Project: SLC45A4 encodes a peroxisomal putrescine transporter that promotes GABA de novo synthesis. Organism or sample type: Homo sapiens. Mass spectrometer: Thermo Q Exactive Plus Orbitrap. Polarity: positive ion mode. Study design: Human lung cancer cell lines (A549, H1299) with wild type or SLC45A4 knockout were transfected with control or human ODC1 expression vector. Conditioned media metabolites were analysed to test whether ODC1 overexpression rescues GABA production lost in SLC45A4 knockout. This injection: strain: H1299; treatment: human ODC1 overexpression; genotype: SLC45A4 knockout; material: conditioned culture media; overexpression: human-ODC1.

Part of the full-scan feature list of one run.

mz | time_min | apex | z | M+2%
262.982 | 6.08 | 1.2e6 | - | -
234.918 | 6.08 | 9.5e5 | - | -
202.969 | 6.08 | 8.3e5 | - | -
219.110 | 6.08 | 6.0e5 | - | -
177.135 | 6.08 | 4.0e5 | - | -
318.900 | 6.08 | 3.8e5 | - | -
105.027 | 6.09 | 5.4e5 | - | -
144.985 | 6.09 | 4.1e5 | - | -
105.027 | 6.09 | 5.0e5 | - | -
176.055 | 6.09 | 4.2e5 | - | -
383.204 | 6.10 | 4.2e6 | 1 | -
362.957 | 6.10 | 1.1e6 | - | -
284.972 | 6.10 | 8.7e5 | - | -
337.105 | 6.10 | 7.0e5 | - | -
305.157 | 6.10 | 6.5e5 | - | -
225.035 | 6.10 | 4.3e5 | - | -
140.068 | 6.11 | 4.2e6 | 1 | -
366.976 | 6.11 | 3.9e5 | - | -
349.183 | 6.11 | 3.8e5 | - | -
706.933 | 6.12 | 3.7e5 | - | -
508.991 | 6.13 | 4.4e5 | - | -
502.972 | 6.13 | 4.0e5 | - | -
144.985 | 6.14 | 5.8e5 | - | -
416.987 | 6.14 | 3.3e5 | - | -
240.967 | 6.14 | 5.1e5 | - | -
170.978 | 6.14 | 4.1e5 | - | -
622.952 | 6.15 | 1.5e6 | - | -
485.987 | 6.15 | 9.9e5 | - | -
562.930 | 6.15 | 9.8e5 | - | -
297.989 | 6.15 | 7.2e5 | - | -
703.476 | 6.15 | 5.7e5 | - | -
603.932 | 6.15 | 4.3e5 | - | -
960.964 | 6.15 | 3.4e5 | - | -
104.993 | 6.15 | 2.7e8 | 1 | -
268.998 | 6.15 | 2.5e8 | 1 | 1
186.995 | 6.15 | 2.4e8 | 1 | 1
351.002 | 6.15 | 1.0e8 | 1 | 2
433.005 | 6.15 | 6.5e7 | 1 | 3
515.008 | 6.15 | 3.7e7 | 1 | -
292.960 | 6.15 | 2.3e7 | - | -
597.011 | 6.15 | 2.0e7 | 1 | 4
374.963 | 6.15 | 1.5e7 | - | -
679.014 | 6.15 | 1.1e7 | 1 | 5
620.972 | 6.15 | 8.1e6 | 1 | 4
456.966 | 6.15 | 6.8e6 | - | -
336.986 | 6.15 | 6.2e6 | 1 | 2
702.975 | 6.15 | 5.6e6 | 1 | 4
516.987 | 6.15 | 5.2e6 | - | -
784.978 | 6.15 | 3.8e6 | - | -
500.992 | 6.15 | 3.1e6 | 1 | -
540.949 | 6.15 | 1.8e6 | 1 | -
434.984 | 6.15 | 1.6e6 | - | -
649.993 | 6.15 | 1.5e6 | 1 | -
539.974 | 6.15 | 1.4e6 | 1 | -
925.023 | 6.15 | 1.3e6 | - | -
644.933 | 6.15 | 1.2e6 | - | -
509.948 | 6.15 | 1.1e6 | - | -
704.954 | 6.15 | 1.1e6 | - | -
714.956 | 6.15 | 1.0e6 | - | -
808.939 | 6.15 | 9.9e5 | - | -
278.944 | 6.15 | 9.3e5 | - | -
606.956 | 6.15 | 7.9e5 | - | -
580.472 | 6.15 | 7.8e5 | - | -
390.994 | 6.15 | 7.4e5 | - | -
472.997 | 6.15 | 7.1e5 | - | -
360.947 | 6.15 | 6.8e5 | - | -
767.937 | 6.15 | 5.2e5 | - | -
890.942 | 6.15 | 5.1e5 | - | -
498.469 | 6.15 | 4.9e5 | - | -
674.456 | 6.15 | 4.5e5 | - | -
666.946 | 6.15 | 4.4e5 | - | -
868.958 | 6.15 | 4.4e5 | - | -
613.965 | 6.15 | 4.1e5 | - | -
878.962 | 6.15 | 4.0e5 | - | -
271.973 | 6.15 | 3.6e5 | - | -
638.012 | 6.15 | 3.4e5 | - | -
919.963 | 6.15 | 3.4e5 | - | -
254.983 | 6.16 | 1.9e7 | - | -
172.980 | 6.16 | 5.4e6 | 1 | -
761.017 | 6.16 | 5.1e6 | 1 | -
418.989 | 6.16 | 4.8e6 | - | -
90.977 | 6.16 | 3.9e6 | - | -
567.990 | 6.16 | 3.8e6 | - | -
608.991 | 6.16 | 2.4e6 | 1 | -
582.995 | 6.16 | 2.2e6 | 1 | -
866.981 | 6.16 | 2.1e6 | 1 | -
664.998 | 6.16 | 1.4e6 | - | -
747.001 | 6.16 | 8.8e5 | 1 | -
212.972 | 6.16 | 8.2e5 | - | -
524.953 | 6.16 | 8.1e5 | - | -
796.960 | 6.16 | 7.3e5 | - | -
688.959 | 6.16 | 5.7e5 | - | -
950.962 | 6.16 | 5.2e5 | 1 | -
829.004 | 6.16 | 5.1e5 | - | -
849.940 | 6.16 | 4.6e5 | - | -
813.999 | 6.16 | 3.8e5 | - | -
490.961 | 6.16 | 3.7e5 | - | -
683.986 | 6.16 | 3.6e5 | 2 | -
526.989 | 6.16 | 4.7e6 | - | -
843.020 | 6.16 | 2.5e6 | 1 | -
497.968 | 6.16 | 2.2e6 | - | -
550.950 | 6.16 | 1.1e6 | - | -
948.985 | 6.16 | 1.1e6 | 1 | -
755.957 | 6.16 | 8.7e5 | - | -
539.471 | 6.16 | 8.5e5 | - | -
244.954 | 6.16 | 4.6e5 | - | -
334.984 | 6.16 | 4.2e5 | - | -
770.963 | 6.16 | 4.1e5 | - | -
572.964 | 6.16 | 3.9e5 | - | -
294.964 | 6.16 | 3.9e5 | - | -
642.985 | 6.16 | 3.8e5 | 2 | -
732.497 | 6.16 | 3.3e5 | - | -
146.019 | 6.17 | 2.6e7 | - | -
165.014 | 6.17 | 1.8e6 | - | -
690.994 | 6.17 | 1.2e6 | 2 | -
743.977 | 6.17 | 1.1e6 | 2 | -
609.493 | 6.17 | 8.4e5 | - | -
621.474 | 6.17 | 7.3e5 | - | -
519.982 | 6.17 | 6.7e5 | - | -
680.993 | 6.17 | 5.0e5 | - | -
578.961 | 6.17 | 4.7e5 | - | -
695.967 | 6.17 | 3.9e5 | - | -
785.480 | 6.17 | 3.4e5 | - | -
632.952 | 6.17 | 1.0e6 | - | -
538.969 | 6.18 | 1.2e7 | - | -
568.492 | 6.18 | 1.3e6 | - | -
527.490 | 6.18 | 1.3e6 | - | -
375.966 | 6.18 | 1.3e6 | - | -
133.983 | 6.18 | 1.2e6 | - | -
255.986 | 6.18 | 1.1e6 | 1 | -
517.012 | 6.18 | 9.5e5 | 1 | -
785.982 | 6.18 | 8.6e5 | - | -
186.914 | 6.18 | 7.2e5 | - | -
650.495 | 6.18 | 6.6e5 | - | -
837.961 | 6.18 | 5.8e5 | - | -
527.976 | 6.18 | 5.5e5 | - | -
468.947 | 6.18 | 5.1e5 | - | -
772.999 | 6.18 | 4.9e5 | 2 | -
498.956 | 6.18 | 3.9e5 | - | -
592.453 | 6.18 | 3.7e5 | - | -
724.988 | 6.18 | 3.6e5 | - | -
768.439 | 6.18 | 3.5e5 | - | -
579.971 | 6.18 | 2.4e6 | - | -
147.022 | 6.18 | 1.3e6 | - | -
598.990 | 6.18 | 1.2e6 | - | -
104.959 | 6.18 | 9.9e5 | - | -
825.979 | 6.19 | 6.1e5 | - | -
601.984 | 6.19 | 4.9e5 | 2 | -
228.022 | 6.19 | 2.0e6 | - | -
661.974 | 6.19 | 1.6e6 | 2 | -
786.956 | 6.19 | 1.0e6 | 1 | -
685.934 | 6.19 | 7.7e5 | - | -
731.996 | 6.19 | 7.7e5 | - | -
560.983 | 6.19 | 7.4e5 | - | -
517.991 | 6.19 | 7.0e5 | - | -
531.962 | 6.19 | 5.2e5 | - | -
521.928 | 6.19 | 4.4e5 | - | -
623.954 | 6.19 | 3.3e5 | - | -
673.954 | 6.20 | 1.2e6 | - | -
105.027 | 6.20 | 9.8e5 | - | -
480.927 | 6.20 | 8.2e5 | - | -
376.967 | 6.20 | 3.7e5 | - | -
132.003 | 6.20 | 3.6e5 | - | -
654.967 | 6.20 | 3.4e5 | - | -
510.450 | 6.20 | 3.2e5 | - | -
270.978 | 6.21 | 2.7e6 | - | -
726.936 | 6.21 | 1.0e6 | - | -
442.951 | 6.21 | 5.4e5 | - | -
419.993 | 6.21 | 4.9e5 | - | -
104.958 | 6.21 | 9.8e5 | - | -
820.920 | 6.21 | 3.5e5 | - | -
715.457 | 6.22 | 3.4e5 | - | -
457.969 | 6.22 | 8.5e5 | - | -
518.967 | 6.23 | 1.5e6 | - | -
293.963 | 6.23 | 1.4e6 | - | -
591.951 | 6.23 | 1.2e6 | - | -
104.959 | 6.23 | 9.0e5 | - | -
496.959 | 6.23 | 7.3e5 | - | -
144.985 | 6.23 | 5.9e5 | - | -
600.970 | 6.23 | 4.8e5 | - | -
269.140 | 6.23 | 4.5e5 | - | -
568.978 | 6.23 | 3.8e5 | - | -
633.454 | 6.23 | 3.6e5 | - | -
510.938 | 6.23 | 3.3e5 | - | -
226.988 | 6.23 | 2.1e7 | 1 | 1
187.078 | 6.23 | 5.5e5 | - | -
458.945 | 6.24 | 1.0e6 | - | -
738.916 | 6.24 | 4.3e5 | - | -
105.027 | 6.24 | 8.3e5 | - | -
624.931 | 6.24 | 5.8e5 | - | -
344.985 | 6.25 | 1.1e6 | - | -
332.952 | 6.25 | 1.6e6 | - | -
414.955 | 6.25 | 6.5e5 | - | -
128.954 | 6.26 | 2.9e7 | 1 | -
376.942 | 6.26 | 1.8e6 | - | -
398.924 | 6.26 | 9.7e5 | - | -
520.946 | 6.26 | 6.1e5 | - | -
436.964 | 6.26 | 4.7e5 | - | -
294.939 | 6.26 | 1.0e6 | - | -
106.972 | 6.27 | 1.0e6 | - | -
542.928 | 6.27 | 4.9e5 | - | -
460.925 | 6.27 | 3.5e5 | - | -
250.949 | 6.27 | 4.2e6 | - | -
261.131 | 6.27 | 9.4e5 | - | -
426.988 | 6.27 | 6.8e5 | 1 | -
105.026 | 6.27 | 6.6e5 | - | -
299.110 | 6.27 | 5.3e5 | - | -
364.953 | 6.27 | 4.1e5 | - | -
378.922 | 6.27 | 4.0e5 | - | -
187.075 | 6.27 | 3.5e5 | - | -
272.957 | 6.28 | 5.5e5 | - | -
444.961 | 6.28 | 5.5e5 | 1 | -
176.055 | 6.28 | 3.3e5 | - | -
316.921 | 6.28 | 1.1e6 | - | -
365.136 | 6.29 | 9.9e5 | 1 | -
261.110 | 6.29 | 6.5e5 | - | -
273.167 | 6.29 | 4.1e5 | - | -
210.957 | 6.30 | 2.2e6 | - | -
280.954 | 6.30 | 1.5e6 | - | -
173.079 | 6.30 | 3.1e6 | 1 | -
104.958 | 6.30 | 5.4e5 | - | -
219.110 | 6.30 | 5.3e5 | - | -
282.950 | 6.32 | 5.7e5 | - | -
201.073 | 6.32 | 4.6e5 | - | -
139.012 | 6.32 | 3.6e5 | - | -
168.946 | 6.32 | 1.3e6 | - | -
215.126 | 6.32 | 1.1e6 | 1 | -
380.901 | 6.33 | 3.9e5 | - | -
234.918 | 6.33 | 1.5e6 | - | -
296.918 | 6.33 | 6.8e5 | - | -
239.978 | 6.33 | 6.6e5 | - | -
318.900 | 6.33 | 5.7e5 | - | -
274.910 | 6.33 | 5.6e5 | - | -
217.105 | 6.34 | 2.4e6 | 1 | -
203.223 | 6.34 | 1.9e6 | 1 | -
247.167 | 6.34 | 5.4e5 | - | -
152.203 | 6.36 | 6.5e5 | - | -
146.165 | 6.36 | 2.2e6 | - | -
176.140 | 6.57 | 6.3e5 | 1 | -
132.077 | 6.59 | 1.1e6 | - | -
132.066 | 6.60 | 4.3e6 | 1 | -
90.056 | 6.60 | 5.2e5 | - | -
86.061 | 6.60 | 4.0e5 | - | -
591.938 | 6.73 | 3.5e5 | 1 | -
151.109 | 6.78 | 1.0e6 | - | -
162.113 | 6.82 | 4.4e5 | - | -
114.103 | 6.85 | 4.3e5 | - | -
175.001 | 6.87 | 7.8e5 | - | -
102.056 | 6.90 | 3.2e5 | - | -
199.001 | 6.90 | 6.4e6 | 1 | 39
181.029 | 6.90 | 3.3e6 | 1 | -
200.023 | 6.90 | 6.4e5 | 1 | -
194.118 | 6.90 | 5.1e5 | - | -
378.249 | 6.91 | 1.8e6 | - | -
361.222 | 6.91 | 1.1e6 | 1 | -
165.051 | 6.91 | 7.6e5 | - | -
241.050 | 6.91 | 5.6e5 | - | -
129.066 | 6.91 | 3.7e5 | - | -
571.933 | 6.91 | 7.9e6 | 1 | 5
554.906 | 6.91 | 6.4e6 | 1 | 4
537.879 | 6.91 | 1.6e6 | 1 | 5
569.937 | 6.91 | 1.5e6 | 1 | -
552.911 | 6.91 | 1.1e6 | 1 | -
578.906 | 6.91 | 8.2e5 | 1 | -
140.002 | 6.91 | 5.4e5 | - | -
588.959 | 6.91 | 4.9e5 | 1 | -
222.055 | 6.91 | 4.3e5 | - | -
365.136 | 6.91 | 4.3e5 | 1 | -
614.940 | 6.91 | 3.4e5 | 1 | -
202.994 | 6.92 | 3.6e5 | - | -
384.208 | 6.99 | 3.5e5 | - | -
383.204 | 7.01 | 1.8e6 | - | -
120.066 | 7.01 | 1.4e6 | 1 | -
162.907 | 7.14 | 3.7e5 | - | -
131.118 | 7.44 | 3.3e5 | - | -
166.053 | 7.48 | 3.9e5 | - | -
419.276 | 7.50 | 4.9e5 | - | -
131.053 | 7.50 | 1.5e6 | 1 | -
147.077 | 7.51 | 8.0e7 | - | -
171.077 | 7.51 | 1.2e6 | - | -
148.074 | 7.51 | 6.2e5 | - | -
149.081 | 7.51 | 5.3e5 | - | -
130.050 | 7.52 | 2.7e7 | - | -
101.071 | 7.52 | 1.6e6 | - | -
185.033 | 7.52 | 4.9e5 | - | -
169.059 | 7.53 | 7.6e6 | 1 | 1
84.045 | 7.53 | 5.8e6 | 1 | -
148.080 | 7.54 | 4.6e6 | - | -
191.040 | 7.54 | 1.4e6 | 1 | -
151.048 | 7.54 | 3.6e5 | - | -
379.253 | 7.57 | 3.6e5 | - | -
106.050 | 7.68 | 4.6e5 | - | -
133.061 | 7.86 | 3.5e6 | 1 | -
177.025 | 7.86 | 4.5e5 | - | -
181.994 | 8.22 | 4.2e5 | - | -
225.149 | 8.41 | 4.5e5 | - | -
162.907 | 8.47 | 3.6e5 | - | -
157.134 | 8.67 | 2.3e6 | - | -
146.165 | 8.73 | 6.7e5 | 1 | -
148.061 | 8.77 | 9.6e6 | 1 | -
130.050 | 8.77 | 1.2e6 | 1 | -
84.045 | 8.77 | 6.8e5 | - | -
192.025 | 8.77 | 4.8e5 | - | -
102.056 | 8.77 | 3.8e5 | - | -
156.077 | 8.78 | 9.0e5 | 1 | -
208.044 | 8.78 | 3.4e5 | - | -
176.140 | 8.79 | 4.5e5 | - | -
134.045 | 8.95 | 5.2e5 | - | -
128.954 | 9.22 | 3.4e5 | - | -
147.077 | 9.50 | 7.7e5 | - | -
183.965 | 9.53 | 3.3e5 | - | -
262.888 | 9.56 | 6.7e5 | - | -
257.933 | 9.57 | 4.5e5 | - | -
142.939 | 9.58 | 1.2e6 | - | -
343.154 | 9.58 | 3.9e5 | 1 | -
332.150 | 9.58 | 3.2e5 | - | -
383.204 | 9.87 | 1.5e6 | 1 | -
241.031 | 10.08 | 6.4e5 | - | -
181.139 | 10.80 | 3.6e7 | - | -
175.119 | 10.80 | 4.1e6 | - | -
180.136 | 10.80 | 1.6e6 | - | -
203.121 | 10.80 | 1.1e6 | - | -
182.136 | 10.83 | 5.4e5 | - | -
130.098 | 10.84 | 7.8e5 | - | -
74.079 | 10.87 | 6.3e5 | - | -
419.276 | 10.87 | 4.0e5 | - | -
127.098 | 10.87 | 3.2e5 | - | -
132.115 | 10.88 | 2.9e6 | - | -
117.104 | 10.88 | 6.8e5 | - | -
134.130 | 10.88 | 6.7e5 | - | -
135.114 | 10.88 | 7.2e6 | - | -
151.109 | 10.90 | 4.7e5 | - | -
122.109 | 11.21 | 6.1e5 | - | -
139.135 | 11.24 | 1.5e6 | 1 | -
117.104 | 11.24 | 3.6e5 | - | -
138.114 | 11.26 | 5.8e5 | - | -
130.087 | 11.54 | 4.2e5 | - | -
147.113 | 11.56 | 1.4e6 | - | -
181.994 | 12.39 | 3.6e5 | - | -
146.165 | 12.93 | 3.3e5 | - | -
202.084 | 13.37 | 3.7e5 | - | -
128.954 | 15.45 | 4.1e5 | - | -
176.140 | 15.58 | 3.6e5 | - | -
165.051 | 15.63 | 9.7e5 | - | -
146.165 | 15.64 | 5.5e5 | - | -
270.155 | 15.64 | 3.7e5 | - | -
209.102 | 15.66 | 4.6e5 | 1 | -
118.087 | 15.68 | 8.8e6 | 1 | -
106.087 | 15.68 | 4.4e5 | - | -
257.100 | 15.68 | 4.0e5 | - | -
245.150 | 15.68 | 3.5e5 | - | -
182.103 | 15.68 | 3.3e5 | - | -
130.061 | 15.70 | 6.9e5 | - | -
139.050 | 15.70 | 4.0e5 | - | -
88.051 | 15.72 | 2.3e6 | - | -
181.139 | 15.73 | 3.5e5 | - | -
74.097 | 15.74 | 9.7e5 | 1 | -
133.097 | 15.74 | 3.4e5 | - | -
122.082 | 15.77 | 2.0e6 | - | -
89.035 | 15.77 | 1.2e6 | - | -
112.051 | 15.77 | 9.5e5 | - | -
208.044 | 15.78 | 4.3e5 | - | -
252.144 | 15.79 | 3.6e5 | - | -
144.041 | 15.79 | 5.0e5 | - | -
154.073 | 15.80 | 8.8e5 | - | -
116.071 | 15.81 | 4.5e5 | - | -
134.081 | 15.81 | 4.3e5 | - | -
104.071 | 15.81 | 8.5e5 | - | -
142.948 | 15.81 | 5.5e5 | - | -
87.045 | 15.81 | 3.4e5 | - | -
186.062 | 15.82 | 3.8e5 | - | -
156.077 | 15.89 | 4.8e5 | - | -
217.107 | 16.05 | 3.7e5 | - | -
88.051 | 16.06 | 2.3e6 | - | -
312.254 | 16.28 | 7.2e5 | - | -
144.982 | 16.31 | 5.9e5 | - | -
156.041 | 16.35 | 5.7e5 | - | -
327.142 | 16.35 | 4.8e5 | - | -
166.108 | 16.35 | 3.6e5 | - | -
88.076 | 16.95 | 5.8e5 | - | -
300.202 | 17.07 | 9.2e5 | - | -
168.123 | 17.12 | 1.4e6 | - | -
388.254 | 17.16 | 4.0e5 | - | -
151.097 | 17.20 | 2.7e6 | - | -
344.228 | 17.46 | 6.6e5 | - | -
212.150 | 17.64 | 7.3e5 | - | -
228.196 | 17.83 | 3.4e5 | - | -
239.128 | 17.87 | 6.1e5 | 1 | -
371.316 | 17.90 | 7.2e5 | 1 | -
388.342 | 17.90 | 5.5e5 | - | -
288.290 | 17.90 | 3.9e5 | - | -
100.076 | 17.90 | 4.1e5 | - | -
391.285 | 17.91 | 3.6e5 | 1 | -
383.204 | 17.96 | 1.1e6 | - | -
419.316 | 17.98 | 5.6e5 | 1 | -
122.097 | 18.03 | 1.5e6 | - | -
138.092 | 18.09 | 4.7e5 | - | -
680.481 | 18.36 | 5.1e5 | - | -
647.459 | 18.57 | 6.0e5 | 1 | 11
310.202 | 19.04 | 6.3e5 | - | -
203.068 | 19.13 | 3.8e5 | - | -
204.052 | 19.14 | 3.4e5 | - | -
178.123 | 19.84 | 3.9e5 | - | -
102.128 | 19.96 | 1.2e6 | 1 | -
116.107 | 19.97 | 3.6e5 | 1 | -
154.073 | 20.35 | 5.3e5 | - | -
88.113 | 20.52 | 2.0e6 | - | -
88.051 | 20.73 | 1.6e6 | 1 | -
129.103 | 20.78 | 4.3e5 | - | -
115.087 | 21.42 | 1.6e6 | 1 | -
176.140 | 21.65 | 5.7e5 | 1 | -
